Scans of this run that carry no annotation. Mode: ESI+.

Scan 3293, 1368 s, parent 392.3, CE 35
strong (>30%): 149.0 150.1 280.0 346.1
medium (5-30%): 167.0 167.8 255.0 260.1 261.5 279.0 306.0 332.0 360.0 368.8 374.0
weak (<5%): 113.0 362.4

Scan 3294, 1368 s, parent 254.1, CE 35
strong (>30%): 218.9 236.2 237.0
medium (5-30%): 81.1 176.1 206.0 208.0 216.1 225.6 226.2
weak (<5%): 127.0 162.9 192.3 195.0 210.2 212.9 224.1

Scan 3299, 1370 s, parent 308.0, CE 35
strong (>30%): 198.0 205.9 243.9 262.0 290.0
medium (5-30%): 160.0 177.8 179.1 186.0 215.8 225.9 229.1 289.1
weak (<5%): 202.1 287.8

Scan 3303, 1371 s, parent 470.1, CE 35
strong (>30%): 424.0
medium (5-30%): 275.9 378.0

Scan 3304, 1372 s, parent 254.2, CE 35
strong (>30%): 219.0 236.0 236.9
medium (5-30%): 150.0 150.9 208.0 209.2 210.2 220.5 225.2 226.1
weak (<5%): 176.4 194.1 230.9

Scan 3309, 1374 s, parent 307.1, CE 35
strong (>30%): 261.1 289.2
medium (5-30%): 144.9 162.8 175.1 208.7 247.1 253.0 271.1 275.0 279.3 285.8
weak (<5%): 117.0 139.0 197.1 219.0 242.9 290.0

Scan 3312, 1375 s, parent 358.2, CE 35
strong (>30%): 340.4
medium (5-30%): 295.1 314.2 339.6
weak (<5%): 105.9

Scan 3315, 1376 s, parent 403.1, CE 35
strong (>30%): 340.4 379.2 384.9
medium (5-30%): 202.6 206.0 215.1 219.3 223.2 253.1 259.3 287.0 307.0 315.1 339.2 341.4 343.2 355.1 356.7 359.2 385.5 386.1 394.3

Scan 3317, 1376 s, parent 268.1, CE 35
strong (>30%): 208.8 222.0 223.0 250.2 251.1
medium (5-30%): 89.2 111.0 134.8 135.9 150.2 151.1 152.6 162.1 183.2 198.2 212.1 226.6 230.1 232.2 233.1 240.2 249.4

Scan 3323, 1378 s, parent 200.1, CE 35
strong (>30%): 158.9 182.0 183.0
medium (5-30%): 71.1 74.1 81.9 83.8 95.9 96.9 101.3 107.6 112.1 116.2 137.8 140.0 154.1 156.0 156.9 164.0 172.1 177.0 199.9

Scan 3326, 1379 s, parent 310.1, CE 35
strong (>30%): 130.9 245.0 272.0 278.0 301.0
medium (5-30%): 130.0 163.0 180.0 181.0 264.0 291.1 292.2 301.7
weak (<5%): 234.1 272.6

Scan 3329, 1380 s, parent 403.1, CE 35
strong (>30%): 241.1 340.4 341.3 385.2
medium (5-30%): 132.8 223.3 226.9 235.0 247.0 268.4 271.2 272.7 298.7 305.3 322.3 328.8 344.0 354.7 359.1 366.6 374.6 386.5

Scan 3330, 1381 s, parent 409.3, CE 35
strong (>30%): 259.1 293.4 303.4 305.1 363.0 391.1 400.2
medium (5-30%): 183.3 207.3 223.2 232.9 247.0 275.0 279.1 310.7 319.3 333.1 344.8 364.0 365.4 368.5 393.4

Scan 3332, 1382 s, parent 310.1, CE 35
strong (>30%): 130.9 244.9 272.0 277.9 301.0
medium (5-30%): 180.0 181.1 228.2 263.1 292.1
weak (<5%): 129.8 163.0 193.0 278.6

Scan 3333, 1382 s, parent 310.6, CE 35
strong (>30%): 131.0 181.0 272.2 278.2 301.2
medium (5-30%): 132.0 163.0 180.0 189.1 235.1 245.0 245.7 264.0 265.0 292.1 293.0
weak (<5%): 171.1

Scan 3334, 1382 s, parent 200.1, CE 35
strong (>30%): 158.9 182.2 183.1
medium (5-30%): 72.0 78.8 82.9 95.0 97.9 102.1 107.1 108.1 111.0 122.1 126.1 134.0 154.1 154.9 167.6 169.9 172.1 181.5 191.0

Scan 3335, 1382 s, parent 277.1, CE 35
strong (>30%): 235.1 259.1
medium (5-30%): 201.0 231.0
weak (<5%): 155.0 245.0 249.2

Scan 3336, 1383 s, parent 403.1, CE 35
strong (>30%): 132.8 223.0 241.1 340.6 341.6 343.5 385.1 387.0
medium (5-30%): 185.0 205.2 232.6 269.2 272.0 280.9 283.2 299.1 310.2 328.9 366.5 367.3 383.1 393.7

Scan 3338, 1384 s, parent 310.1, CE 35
strong (>30%): 130.9 278.0 301.0
medium (5-30%): 180.1 181.1 245.0 263.0 272.0 292.0
weak (<5%): 163.1 264.1 301.7

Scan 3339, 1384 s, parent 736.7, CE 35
strong (>30%): 512.9 675.2 691.9 718.9

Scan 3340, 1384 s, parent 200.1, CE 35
strong (>30%): 154.0 158.9 182.0 183.0
medium (5-30%): 70.9 81.2 86.0 93.1 94.0 95.8 97.0 101.1 108.3 112.2 126.2 129.9 153.1 157.1 164.2 170.0 172.0 177.1

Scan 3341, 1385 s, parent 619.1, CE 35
strong (>30%): 359.1 489.1
medium (5-30%): 413.2 471.2 601.2

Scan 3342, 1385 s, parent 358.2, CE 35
strong (>30%): 340.4
medium (5-30%): 178.1 314.6 339.5
weak (<5%): 294.9

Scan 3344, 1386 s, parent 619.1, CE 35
strong (>30%): 359.2 489.2
medium (5-30%): 413.1 471.1 601.1

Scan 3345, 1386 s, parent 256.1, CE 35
strong (>30%): 130.1 238.1 239.0
medium (5-30%): 127.9 131.2 137.0 141.1 150.9 152.1 154.1 191.8 194.1 195.1 196.0 210.2 211.2 212.1 213.9 215.0 220.0 228.2 246.9

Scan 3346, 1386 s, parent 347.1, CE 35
strong (>30%): 271.0 329.1
weak (<5%): 227.0

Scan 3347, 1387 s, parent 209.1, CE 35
strong (>30%): 181.1 191.0 194.1
medium (5-30%): 135.1 139.0 149.0 151.1 153.0 162.9 167.2 168.1 173.0 177.0 192.1 193.0 200.3
weak (<5%): 109.0 165.2

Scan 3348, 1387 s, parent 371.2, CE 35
strong (>30%): 133.1 353.4 355.1
medium (5-30%): 176.9 181.0 207.2 208.7 238.9 243.5 283.3 297.4 309.2 317.0 322.1 327.3 343.0 351.3 352.7 354.3
weak (<5%): 173.1 325.2

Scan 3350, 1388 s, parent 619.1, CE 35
strong (>30%): 359.1 489.1
medium (5-30%): 413.2 471.2 601.3

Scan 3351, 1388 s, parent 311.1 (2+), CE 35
strong (>30%): 130.9 181.0 301.4
medium (5-30%): 132.0 163.0 171.0 189.0 235.1 245.8 272.4 278.4 293.0 302.1 359.1 360.1 361.1 489.1 490.1 491.2
weak (<5%): 144.9 244.9 279.0

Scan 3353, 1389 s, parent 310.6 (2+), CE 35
strong (>30%): 131.0 245.0 272.0 278.2 301.2 359.0 489.1
medium (5-30%): 132.0 163.0 180.2 181.1 245.7 272.7 360.1 413.1 488.3 490.2 543.2
weak (<5%): 234.6 385.0

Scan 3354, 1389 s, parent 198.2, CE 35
strong (>30%): 69.0 81.0 82.9 93.0 95.0 96.9 99.9 106.9 111.0 114.0 121.1 128.1 163.0 180.0
medium (5-30%): 67.0 70.9 72.1 78.9 85.9 108.9 125.1 181.0

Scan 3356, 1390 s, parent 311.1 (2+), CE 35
strong (>30%): 131.0 181.0 301.4
medium (5-30%): 132.0 163.0 171.1 189.1 235.1 245.3 272.4 278.4 279.2 293.1 302.1 359.1 360.1 361.2 489.2 490.1 491.1 544.3
weak (<5%): 273.1

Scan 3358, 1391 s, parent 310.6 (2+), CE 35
strong (>30%): 131.0 245.1 272.2 278.1 301.1 359.1 489.1
medium (5-30%): 163.0 180.0 180.9 278.8 358.3 360.2 385.0 413.2 488.2 490.1 543.2
weak (<5%): 132.0 235.1 293.2 412.6

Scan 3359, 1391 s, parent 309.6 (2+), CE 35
strong (>30%): 130.9 245.1 277.8 300.7 301.3 358.1 359.1 489.2
medium (5-30%): 130.0 177.0 180.0 180.9 203.0 244.5 262.9 271.5 272.2 291.1 413.1 488.2 542.3 543.2

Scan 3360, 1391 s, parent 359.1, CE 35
strong (>30%): 179.1 197.1 340.4
medium (5-30%): 131.0 149.0 161.1 314.4 341.4
weak (<5%): 299.2 312.3

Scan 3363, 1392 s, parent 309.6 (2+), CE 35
strong (>30%): 131.0 272.0 277.9 300.9 359.2 489.2
medium (5-30%): 130.0 177.1 203.1 220.9 244.4 245.1 262.9 291.2 358.1 385.1 413.2 488.2 542.1 543.2
weak (<5%): 412.1

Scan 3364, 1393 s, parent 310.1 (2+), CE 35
strong (>30%): 131.0 180.9 278.3 301.3 359.0 489.1
medium (5-30%): 132.1 163.0 189.0 235.1 245.2 272.3 279.1 293.1 302.1 360.1 361.1 413.2 490.1 491.1 543.1
weak (<5%): 171.1

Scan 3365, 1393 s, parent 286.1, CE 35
strong (>30%): 268.3 269.1
medium (5-30%): 107.0 123.1 124.0 153.8 183.1 197.8 202.1 214.2 223.3 225.0 240.1 241.2 242.9 251.0 257.3 270.9 286.2
weak (<5%): 196.1 197.0 222.0

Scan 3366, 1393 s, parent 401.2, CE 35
strong (>30%): 133.0
medium (5-30%): 268.9 383.2

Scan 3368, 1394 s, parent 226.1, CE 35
strong (>30%): 208.3 209.0
medium (5-30%): 163.0

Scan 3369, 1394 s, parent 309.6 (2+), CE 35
strong (>30%): 131.0 244.9 271.9 277.9 300.9 359.1 489.2
medium (5-30%): 129.9 177.1 180.2 263.0 291.1 358.3 413.2 488.1 542.1 543.2
weak (<5%): 181.0 412.0

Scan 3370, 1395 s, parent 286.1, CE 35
strong (>30%): 268.3 269.1
medium (5-30%): 107.0 123.1 169.1 224.9 240.3 243.8 244.6 257.9 270.9 286.2
weak (<5%): 170.3 197.2 214.1

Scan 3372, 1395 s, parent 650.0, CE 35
strong (>30%): 305.0 412.1 631.2
medium (5-30%): 614.9 649.9

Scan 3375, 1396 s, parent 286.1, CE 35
strong (>30%): 268.3 269.1
medium (5-30%): 107.0 124.1 170.9 172.6 225.3 241.4 243.1 267.6 271.2 286.3
weak (<5%): 122.9 212.8 240.2 244.5

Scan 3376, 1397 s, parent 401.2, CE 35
strong (>30%): 133.0
medium (5-30%): 269.0

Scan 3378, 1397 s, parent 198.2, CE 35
strong (>30%): 69.0 81.0 83.0 93.0 95.0 97.0 100.0 107.1 113.9 121.0 180.1
medium (5-30%): 67.0 71.0 72.0 79.0 109.1 111.0 125.0 128.0 135.0 156.1 162.9

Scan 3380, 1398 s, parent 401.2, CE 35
strong (>30%): 132.9
medium (5-30%): 268.8 340.4

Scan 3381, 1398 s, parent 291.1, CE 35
strong (>30%): 129.0 245.1 273.0
medium (5-30%): 131.1 153.1 184.9 187.1 219.1 255.2 259.1
weak (<5%): 155.0 230.9 232.0 250.0 254.5

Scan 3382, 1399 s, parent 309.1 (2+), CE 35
strong (>30%): 131.1 244.7 263.0 277.4 291.1 300.5 358.1 359.2 488.0
medium (5-30%): 126.9 130.0 177.1 203.0 221.0 271.3 278.1 301.2 357.0 412.2 487.1 489.1 542.1

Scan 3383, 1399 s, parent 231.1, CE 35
strong (>30%): 143.0
medium (5-30%): 71.0 124.9 171.0 203.1 213.2
weak (<5%): 127.0 141.0 190.0 195.0

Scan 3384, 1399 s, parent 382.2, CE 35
strong (>30%): 166.8 208.4 238.1 335.9 337.0 346.3 347.1 363.3 364.0 365.2
medium (5-30%): 216.1 221.3 234.2 249.9 269.2 286.2 292.1 292.8 310.3 338.1 341.3 373.4

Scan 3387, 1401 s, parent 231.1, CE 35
strong (>30%): 143.0
medium (5-30%): 70.8 115.0 125.0 170.9 213.1
weak (<5%): 127.1 189.9 203.1

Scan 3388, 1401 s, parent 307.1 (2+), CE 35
strong (>30%): 131.0 262.9 271.4 277.5 291.0 300.5 358.2 359.1 488.2
medium (5-30%): 126.9 129.9 177.0 203.1 217.1 244.4 245.1 280.8 301.2 357.2 412.1 487.1 542.3

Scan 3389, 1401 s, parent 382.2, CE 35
strong (>30%): 167.0 200.9 292.2 336.2 347.2 364.1
medium (5-30%): 163.0 202.9 213.1 217.1 231.1 236.8 249.3 250.1 267.2 275.0 310.4 317.5 319.6 323.2 346.5 365.1

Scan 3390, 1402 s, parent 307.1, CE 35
strong (>30%): 205.8 243.9 261.9 290.2
medium (5-30%): 160.0 163.2 175.8 179.0 197.9 225.8 242.9 249.4 254.4 263.9 267.0 271.9 276.2 279.8 289.5 293.9 299.1 300.0

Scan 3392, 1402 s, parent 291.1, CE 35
strong (>30%): 129.0 245.0 273.1
medium (5-30%): 185.1 195.2 227.0 231.3 255.1
weak (<5%): 153.1 174.2 232.9

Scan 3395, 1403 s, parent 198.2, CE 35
strong (>30%): 69.0 80.9 82.9 92.9 95.0 96.9 107.0 110.9 114.0 121.1 180.0
medium (5-30%): 67.0 72.0 79.0 86.1 100.0 109.1 125.1 128.1 139.1 156.1 181.1

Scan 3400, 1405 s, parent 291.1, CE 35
strong (>30%): 129.0 245.1 273.1
medium (5-30%): 153.2 184.8 225.0 230.9 255.0 263.0 272.1
weak (<5%): 176.4 177.1 191.1 203.1 210.6

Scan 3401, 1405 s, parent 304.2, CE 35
strong (>30%): 258.0 262.7 286.1 286.9
medium (5-30%): 131.0 142.1 196.7 198.9 215.0 230.0 232.1 245.0 247.0 259.2 263.4 273.6 276.0 280.9 282.8 285.0 289.0
weak (<5%): 171.9

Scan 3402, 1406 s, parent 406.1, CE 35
strong (>30%): 181.0 227.1
medium (5-30%): 144.9 179.9 243.8 275.3 308.2 315.7 340.5 343.1 346.1 360.2 378.5 385.1 387.9 389.2 390.2 396.8
weak (<5%): 310.2 376.0

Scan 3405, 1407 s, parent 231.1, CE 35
strong (>30%): 143.1
medium (5-30%): 71.0 125.0 142.5 170.9 189.9 213.1
weak (<5%): 115.0 127.1 203.1

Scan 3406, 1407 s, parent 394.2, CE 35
strong (>30%): 179.1 196.9
medium (5-30%): 137.1 147.1 311.0 350.0 358.7 376.1

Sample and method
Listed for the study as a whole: Petroselinum crispum, blank sample
Acquired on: LTQ-FT (Thermo Fisher Scientific)
Sample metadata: treatment: greenhouse grown, 15N labeled; tissue: shoot; organism: Petroselinum crispum
Data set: LC-MS analysis of parsley
